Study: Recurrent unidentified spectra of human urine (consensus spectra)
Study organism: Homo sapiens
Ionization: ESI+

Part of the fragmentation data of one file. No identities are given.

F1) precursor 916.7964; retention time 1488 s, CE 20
# M/Z	RA
71.0843	4
135.1156	5
179.1420	24
184.0724	12
241.1941	4
259.2049	4
261.2208	7
277.2152	100
278.2187	9
283.2622	71
284.2654	8
291.2305	6
313.2729	4
339.2887	5
341.3044	9
351.2523	5
577.5179	24
578.5221	5
589.4815	23
590.4856	5
615.4977	26
616.5000	5

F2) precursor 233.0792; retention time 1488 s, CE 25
# M/Z	RA
56.9649	7
84.9598	15
100.9911	5
102.9704	6
119.0018	8
139.9882	7
145.0174	5
150.9359	6
151.0326	4
163.0282	27
164.9964	5
175.1316	7
179.9953	5
182.0110	7
186.0435	6
189.0436	18
194.9115	11
207.0543	14
209.9789	9
212.9220	7
224.9218	5
233.0797	100

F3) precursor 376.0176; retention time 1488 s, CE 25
# M/Z	RA
70.0654	2
78.9981	1
119.0909	2
171.0807	8
172.0845	12
172.8099	2
226.8490	2
232.9285	3
232.9765	2
263.1403	5
289.0388	7
306.9955	5
307.0498	35
325.0055	12
325.0605	6
327.0218	2
334.9910	21
343.0166	2
353.0013	100
362.3660	2
367.0165	2
371.0118	86

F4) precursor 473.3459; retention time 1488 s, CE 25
# M/Z	RA
80.9480	3
116.9648	1
122.9681	2
123.0193	2
143.0340	2
187.0406	2
247.8272	2
261.0380	2
266.8766	2
299.1736	2
340.3734	2
456.4925	2
473.3460	100

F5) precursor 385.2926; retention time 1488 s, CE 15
# M/Z	RA
385.2923	100

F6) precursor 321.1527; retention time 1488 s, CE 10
# M/Z	RA
68.9938	1
85.0066	1
184.8889	3
252.8763	18
253.8772	1
293.0327	1
321.1521	100

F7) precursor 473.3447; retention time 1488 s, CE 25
# M/Z	RA
80.9474	1
184.8890	1
473.3444	100

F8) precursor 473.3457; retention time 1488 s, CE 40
# M/Z	RA
55.0289	1
69.9277	1
70.8770	1
76.9506	1
80.9479	5
90.9766	1
133.8524	1
170.9988	1
178.2271	5
184.8888	3
211.1002	1
264.0481	1
303.8442	1
340.1920	1
422.3958	1
437.7153	1
473.3456	100

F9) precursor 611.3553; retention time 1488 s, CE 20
# M/Z	RA
89.0589	1
133.0850	1
239.0942	1
262.2523	1
311.2939	1
355.0694	4
356.0700	5
357.0671	2
359.2059	1
611.3552	100

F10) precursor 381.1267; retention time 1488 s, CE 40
# M/Z	RA
74.9444	2
80.9478	8
87.9881	4
173.0784	100
184.8888	22
191.0756	4
228.9979	6
242.2553	4
293.1878	4

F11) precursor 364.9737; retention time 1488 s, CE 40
# M/Z	RA
66.0964	6
80.9480	27
90.9765	11
111.0909	6
113.0572	14
132.0089	4
172.9715	8
173.0780	7
184.9707	6
198.9872	22
202.9821	16
203.8090	6
216.9983	9
228.9982	100
244.7516	4
259.7620	6
267.1775	6
318.2079	6
357.2462	6

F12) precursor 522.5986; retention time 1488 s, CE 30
# M/Z	RA
51.0187	2
80.9478	3
89.0598	2
112.0239	2
119.9000	2
147.8976	1
197.9798	1
202.9191	2
242.8359	2
246.0334	2
280.7459	2
289.2869	2
300.2544	2
314.8479	4
315.9861	2
358.3849	2
479.7058	2
522.5982	100

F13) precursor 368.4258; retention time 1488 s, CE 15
# M/Z	RA
220.9349	2
368.4255	100

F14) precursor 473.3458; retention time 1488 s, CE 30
# M/Z	RA
54.9915	1
69.8947	1
80.9479	4
82.9450	1
90.9767	2
123.9394	1
144.8674	1
172.2175	1
184.8897	2
201.0215	1
209.2427	1
238.7777	1
276.2407	1
300.1121	1
301.9026	1
329.8041	1
357.8326	1
473.3459	100

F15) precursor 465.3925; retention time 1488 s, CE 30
# M/Z	RA
80.9479	3
90.9768	3
214.9176	2
223.9037	3
224.9220	2
232.8908	3
232.9288	2
233.8886	7
234.8859	3
241.1032	2
242.0391	2
250.9013	5
251.8993	18
252.8964	7
268.9126	2
269.9098	10
274.9150	4
282.9040	2
416.9939	2
447.2709	3
455.3237	2
465.3922	100

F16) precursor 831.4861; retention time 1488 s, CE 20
# M/Z	RA
59.0476	2
87.0425	2
89.0584	9
114.0649	2
133.0846	9
177.1107	3
178.2276	1
184.0720	9
221.0830	3
225.0415	1
239.0935	5
281.0501	3
283.0175	11
291.2303	1
299.0605	7
311.2934	9
312.2966	2
355.0689	23
359.0275	1
415.0357	2
429.0875	2
831.4854	100

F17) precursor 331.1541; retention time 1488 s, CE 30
# M/Z	RA
54.0765	1
67.0128	2
96.8805	2
107.9366	2
132.1766	2
144.1842	2
149.0840	2
189.9328	2
200.7858	2
204.8729	5
207.0146	2
220.2288	1
316.9902	2
328.0372	1
329.3836	2
331.1535	100

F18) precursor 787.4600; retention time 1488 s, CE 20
# M/Z	RA
87.0425	1
89.0583	4
133.0846	4
177.1107	1
184.0721	16
283.2621	1
311.2934	4
787.4593	100

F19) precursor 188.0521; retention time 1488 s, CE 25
# M/Z	RA
64.9275	1
88.0213	3
93.0570	7
106.0646	1
123.9635	12
146.9792	4
188.0523	100

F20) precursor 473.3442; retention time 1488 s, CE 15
# M/Z	RA
80.9480	1
473.3442	100

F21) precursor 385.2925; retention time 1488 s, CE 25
# M/Z	RA
385.2924	100

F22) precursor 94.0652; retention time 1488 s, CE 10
# M/Z	RA
93.0449	1
93.0575	2
93.0700	1
94.0652	100

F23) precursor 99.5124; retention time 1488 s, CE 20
# M/Z	RA
55.0543	2
57.9350	100
58.9328	11
75.9455	2
82.0653	4
83.0856	1
93.9560	1

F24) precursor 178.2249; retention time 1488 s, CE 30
# M/Z	RA
55.9337	66
55.9447	11
68.9420	9
80.0489	9
92.9659	8
96.8958	10
96.9371	14
109.9689	22
110.9767	12
111.9679	11
114.9478	15
114.9712	100
119.0852	28
127.9795	69
132.9585	57
137.9872	21
145.9902	55
150.0659	8
150.9956	16
155.9333	16
155.9746	32
169.0062	9

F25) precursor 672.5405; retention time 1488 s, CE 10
# M/Z	RA
133.0837	1
177.1100	1
403.2314	2
459.2792	1
529.3728	16
530.3763	2
655.5140	13
656.5173	2
672.5399	100

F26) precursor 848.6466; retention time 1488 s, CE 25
# M/Z	RA
57.0652	7
59.0444	5
71.0809	21
85.0966	15
87.0395	16
89.0551	100
117.0866	6
121.0604	4
131.0659	9
133.0815	93
147.0761	4
149.0918	4
165.0868	6
175.0924	6
177.1080	30
209.1133	5
221.1345	5
247.2018	4
273.2177	7
275.2334	4
291.2284	17
417.3698	14

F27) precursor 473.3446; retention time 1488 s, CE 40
# M/Z	RA
80.9479	2
90.9766	1
184.8889	3
228.9980	1
305.1559	1
473.3442	100

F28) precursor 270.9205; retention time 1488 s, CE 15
# M/Z	RA
188.9188	13
201.8984	2
206.8887	7
206.9301	30
219.9090	11
224.8997	13
224.9402	6
229.8935	36
229.9454	3
237.9196	6
239.1495	3
247.9040	100
247.9500	4
265.9148	42
270.9199	15

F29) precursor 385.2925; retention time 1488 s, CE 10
# M/Z	RA
385.2924	100
385.3471	1

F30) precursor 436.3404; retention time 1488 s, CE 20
# M/Z	RA
436.3402	100

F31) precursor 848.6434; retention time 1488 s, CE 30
# M/Z	RA
57.0651	9
59.0443	5
71.0808	26
85.0965	16
87.0394	15
89.0550	100
117.0865	3
121.0603	6
131.0658	4
133.0815	57
135.0760	3
147.0760	6
149.0918	5
163.1075	3
165.0867	5
177.1080	11
209.1132	3
247.2018	5
275.2333	4
289.2490	3
291.2284	11
417.3698	6

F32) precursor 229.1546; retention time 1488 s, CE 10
# M/Z	RA
147.9518	1
165.9624	1
171.1379	1
187.9838	1
188.9785	1
229.1547	100

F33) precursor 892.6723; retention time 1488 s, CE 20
# M/Z	RA
57.0650	4
71.0807	15
85.0964	11
87.0393	14
89.0549	72
131.0657	13
133.0813	100
175.0921	12
177.1078	52
209.1130	4
219.1186	4
221.1343	13
265.1608	6
273.2174	12
283.2594	6
291.2281	15
309.1873	5
311.2908	4
335.2545	6
417.3696	23
749.5032	10
892.6693	6

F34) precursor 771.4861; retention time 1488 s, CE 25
# M/Z	RA
57.0689	1
71.0845	1
81.0689	1
89.0588	4
95.0846	1
109.1002	1
121.0638	1
133.0849	3
184.0726	12
195.0021	5
195.0984	10
489.3548	3
515.3706	4
599.5006	1
771.4868	100

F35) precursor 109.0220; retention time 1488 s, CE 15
# M/Z	RA
65.9925	2
67.0419	1
68.0496	4
70.9419	7
71.9403	4
72.9372	1
74.9977	12
77.0011	9
77.9987	2
82.0651	2
84.0028	4
86.0062	100
87.0039	26
88.9522	6
95.0114	13
96.0090	4
97.9524	1
98.0132	11
106.9625	2
107.0599	2
109.0219	5

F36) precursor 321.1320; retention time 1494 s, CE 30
# M/Z	RA
80.9480	6
84.9600	6
163.0285	5
184.8600	14
184.8892	54
185.8896	6
189.0436	13
194.8445	6
207.0544	11
213.8811	5
233.0703	38
243.2549	5
250.1936	5
256.8451	31
257.8435	17
274.8563	22
275.8538	8
277.0962	24
300.2519	5
300.3651	5
303.1425	10
321.1318	100

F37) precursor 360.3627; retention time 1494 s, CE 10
# M/Z	RA
58.0693	2
107.9674	1
109.0676	2
125.9145	1
155.8291	1
178.2261	6
216.9218	2
224.0292	5
228.9977	2
242.8473	2
318.8495	5
336.8601	4
338.9011	1
344.1804	2
353.3068	1
360.3624	100

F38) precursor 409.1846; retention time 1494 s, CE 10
# M/Z	RA
67.0029	1
80.9480	2
95.0013	1
107.9664	1
173.8455	2
178.2140	2
230.8583	1
347.7469	1
348.2464	2
354.8342	1
362.8064	2
367.8131	2
394.7850	2
409.1838	100

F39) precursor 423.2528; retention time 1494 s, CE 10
# M/Z	RA
51.0277	3
64.9009	4
80.9480	7
178.2278	10
284.8147	4
333.7770	4
341.1995	31
359.2106	21
377.2206	5
381.7839	6
382.2257	100
382.7882	4
400.2366	24
423.2516	25

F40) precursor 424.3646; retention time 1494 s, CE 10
# M/Z	RA
88.9566	3
104.0620	3
147.0537	3
166.0151	2
194.0608	2
220.9227	2
241.9529	2
242.8403	2
284.8130	4
288.9224	11
290.3070	2
303.7450	2
309.2116	3
367.2404	2
383.7821	6
393.9254	3
400.8275	4
401.8275	3
407.3374	100
424.3680	28

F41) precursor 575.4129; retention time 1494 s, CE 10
# M/Z	RA
70.9510	4
82.9632	5
118.8839	2
126.8811	4
173.0786	7
178.2259	14
270.2482	5
282.3030	3
449.6765	4
547.7368	4
564.7070	4
575.4131	100

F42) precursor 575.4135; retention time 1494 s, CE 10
# M/Z	RA
54.0144	1
74.8840	2
118.9526	1
128.0221	2
131.0863	2
150.8823	2
173.0780	7
241.2778	2
336.9662	2
367.0364	2
414.0562	2
450.1312	2
503.8156	2
522.9621	2
563.5326	2
573.1982	2
575.4131	100

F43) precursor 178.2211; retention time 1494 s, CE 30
# M/Z	RA
80.0496	66
88.0216	96
96.8968	66
105.9948	60
114.0912	34
127.9801	54
136.0869	100
147.8457	63
150.1027	65
150.9964	35
155.9333	59
159.8919	58

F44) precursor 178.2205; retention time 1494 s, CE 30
# M/Z	RA
62.0691	58
70.0653	67
73.0285	94
82.9228	44
88.0216	100
96.8962	88
118.0271	57
127.9798	78
136.0869	64
137.9225	96
150.1026	73
155.9328	92

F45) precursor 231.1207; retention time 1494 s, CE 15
# M/Z	RA
80.9478	2
82.9448	2
102.0127	1
113.0572	5
173.0786	18
174.9673	5
184.8891	11
186.9675	2
189.9717	28
200.9830	14
204.9782	17
207.9824	23
208.0048	2
218.9932	4
226.8756	1
229.2770	1
231.1205	100

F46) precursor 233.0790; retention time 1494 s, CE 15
# M/Z	RA
65.8951	4
68.0426	5
93.1202	5
96.9221	35
118.0181	4
141.1833	3
173.0784	22
183.0438	5
188.2089	4
191.9703	21
206.9754	8
209.9790	25
215.0392	5
233.0792	100

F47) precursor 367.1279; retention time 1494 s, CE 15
# M/Z	RA
64.8994	2
80.9479	9
90.9766	8
107.9670	7
149.1058	3
188.1371	3
220.9348	17
222.2250	4
236.9282	6
263.7874	4
270.0438	2
280.0159	4
321.1227	100
321.1443	4
325.8361	4
326.8022	4
343.8007	4
359.2667	3

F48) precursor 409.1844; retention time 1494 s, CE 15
# M/Z	RA
55.0344	1
56.9649	1
80.9478	4
89.8658	2
90.9770	2
130.8831	1
158.1761	2
220.9343	2
221.2084	1
324.3073	2
341.8218	1
345.7964	2
351.3817	1
380.8044	1
409.1842	100

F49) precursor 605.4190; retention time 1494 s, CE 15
# M/Z	RA
605.4188	100

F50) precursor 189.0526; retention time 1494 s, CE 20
# M/Z	RA
64.0049	10
68.9587	10
83.0443	5
90.0173	21
95.9942	6
102.0225	11
106.9044	20
120.9650	11
121.9729	100
127.0867	66
143.9805	24
144.9888	65
165.9619	11
170.7997	10
171.0623	16
189.0525	16

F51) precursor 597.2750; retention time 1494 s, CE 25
# M/Z	RA
79.8779	5
161.1781	6
178.2250	18
193.0625	4
214.1207	3
285.7505	5
473.7372	5
597.2733	100

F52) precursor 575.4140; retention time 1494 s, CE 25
# M/Z	RA
133.0860	2
173.0786	3
184.8884	2
204.1359	2
226.9517	2
228.9979	4
230.9930	1
236.7751	1
279.2667	1
280.1027	1
340.7195	1
383.9785	1
479.7914	1
484.4218	2
575.4131	100

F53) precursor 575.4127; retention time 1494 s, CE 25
# M/Z	RA
69.9918	3
73.8775	3
82.0257	3
92.1172	5
127.9193	5
143.9520	4
152.0536	5
198.9872	5
228.9975	13
297.0244	4
317.2953	3
455.6697	5
473.0267	5
533.1278	5
575.4127	100

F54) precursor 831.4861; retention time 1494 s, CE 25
# M/Z	RA
59.0482	3
71.0845	3
73.0458	3
87.0431	4
89.0589	12
133.0851	10
149.0439	7
167.0545	3
184.0725	32
221.0836	12
225.0420	5
239.0941	11
281.0503	8
283.0181	30
285.0088	5
299.0610	18
311.2938	14
312.2971	3
355.0692	43
359.0278	8
415.0357	5
831.4858	100

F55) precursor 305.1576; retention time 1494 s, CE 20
# M/Z	RA
305.1575	100

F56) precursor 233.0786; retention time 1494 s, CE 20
# M/Z	RA
58.0835	3
96.9218	7
131.0380	2
135.1222	3
154.8606	2
163.0280	5
173.1611	4
175.1313	4
207.0540	8
208.0971	3
209.9790	5
215.0889	8
221.9874	3
233.0789	100

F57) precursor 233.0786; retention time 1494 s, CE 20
# M/Z	RA
75.0114	2
83.1016	2
96.9217	7
103.9930	3
163.0277	7
175.1312	4
189.0437	6
199.9282	3
207.0542	5
212.0757	3
215.0894	8
233.0787	100

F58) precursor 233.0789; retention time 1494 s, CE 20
# M/Z	RA
66.9591	6
70.0191	6
96.9221	9
163.0277	8
175.1308	5
178.2257	13
197.8032	5
206.8761	5
206.9030	5
215.0885	10
233.0789	100

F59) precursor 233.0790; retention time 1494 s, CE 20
# M/Z	RA
86.0423	3
96.9218	5
145.1339	3
153.0292	7
163.0279	7
169.0286	2
194.9113	6
207.0542	4
210.8993	8
215.0911	4
233.0792	100

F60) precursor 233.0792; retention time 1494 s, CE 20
# M/Z	RA
74.9942	3
96.9222	4
111.9167	2
116.0315	2
135.1169	3
153.0290	7
163.0279	5
166.8599	3
175.1314	3
178.2254	9
188.7723	3
189.0438	4
207.0545	8
209.9789	4
215.0894	6
217.2254	3
233.0793	100
